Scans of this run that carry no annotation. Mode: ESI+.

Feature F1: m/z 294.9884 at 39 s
100.0244(1000)
117.9905(714)
289.9833(441)
136.0012(427)
271.9732(367)
118.0349(257)
82.0139(86)
99.9799(70)
77.0086(60)
266.9671(45)

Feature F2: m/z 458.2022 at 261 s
423.1284(1000)
423.1699(864)
405.1572(856)
377.1243(737)
377.1620(710)
359.1511(666)
405.1174(644)
345.1351(588)
387.1457(534)
331.1188(533)
96.0808(508)
458.1986(507)
363.1091(498)
359.1129(488)
345.0978(479)
395.1305(470)
299.1292(443)
317.1036(438)

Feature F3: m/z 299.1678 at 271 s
299.1684(1000)
282.1339(271)
221.0808(212)
147.1169(210)
93.0700(208)
95.0856(199)
107.0856(196)
173.1326(195)
81.0701(192)
237.1121(174)
209.1172(167)
193.0860(154)
175.0755(153)
119.0856(151)
143.0163(150)
179.0704(145)
135.0804(143)
109.0650(142)

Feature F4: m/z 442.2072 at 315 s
407.1332(1000)
407.1717(865)
389.1602(804)
104.1070(722)
184.0734(685)
361.1281(620)
361.1656(559)
379.1388(558)
329.1390(541)
347.1127(497)
425.1438(490)
315.1230(481)
389.1217(461)
343.1547(460)
329.1021(447)
375.1453(442)
301.1075(441)
357.1340(439)

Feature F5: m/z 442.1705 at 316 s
407.1714(1000)
407.1329(998)
389.1602(849)
329.1388(680)
361.1280(656)
347.1125(600)
361.1656(593)
379.1389(531)
425.1439(528)
375.1451(518)
315.1231(511)
343.1543(504)
184.0735(496)
347.1499(496)
311.1280(493)
283.1331(490)
301.1438(489)
301.1074(479)

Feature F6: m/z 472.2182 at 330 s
437.1936(1000)
419.1759(885)
359.1497(879)
437.1411(873)
377.1232(824)
472.2217(799)
359.1119(766)
391.1385(722)
373.1655(669)
331.1179(657)
345.1339(622)
341.1389(619)
405.1560(613)
299.1281(607)
405.1168(603)
387.1449(592)
409.1466(573)
377.1610(571)

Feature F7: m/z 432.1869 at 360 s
397.1463(1000)
337.1258(922)
365.1201(922)
319.1156(775)
383.1324(692)
305.1000(669)
291.1208(623)
351.1418(618)
259.0951(616)
277.1055(615)
379.1353(596)
347.1099(537)
231.1019(530)
323.1105(519)
252.1602(516)
287.0897(494)
347.1477(474)
333.1316(453)

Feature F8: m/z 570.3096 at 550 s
109.0648(1000)
105.0700(855)
125.0597(834)
107.0856(830)
151.0754(793)
81.0701(771)
131.0855(761)
95.0492(756)
123.0805(755)
121.1014(746)
119.0856(745)
93.0699(737)
161.0962(723)
95.0856(692)
133.1013(671)
145.1013(651)
85.0650(647)
135.0806(619)

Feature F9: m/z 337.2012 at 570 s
99.0441(1000)
153.1388(949)
269.1865(866)
305.1751(826)
245.1175(799)
107.0855(670)
337.2062(649)
287.1643(630)
259.1694(625)
245.1539(619)
95.0856(609)
93.0700(598)
171.1167(565)
119.0856(564)
203.1069(535)
217.1226(530)
305.1388(530)
109.0650(528)

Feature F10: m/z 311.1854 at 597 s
95.0856(1000)
311.1884(999)
195.1016(787)
109.1013(774)
149.0235(746)
111.0805(736)
150.0268(720)
107.0856(685)
219.1381(662)
121.1013(643)
81.0701(630)
251.1651(615)
133.1013(585)
159.1170(544)
293.2119(544)
201.1274(543)
137.0962(542)
279.1603(525)

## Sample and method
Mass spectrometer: Q Exactive
Study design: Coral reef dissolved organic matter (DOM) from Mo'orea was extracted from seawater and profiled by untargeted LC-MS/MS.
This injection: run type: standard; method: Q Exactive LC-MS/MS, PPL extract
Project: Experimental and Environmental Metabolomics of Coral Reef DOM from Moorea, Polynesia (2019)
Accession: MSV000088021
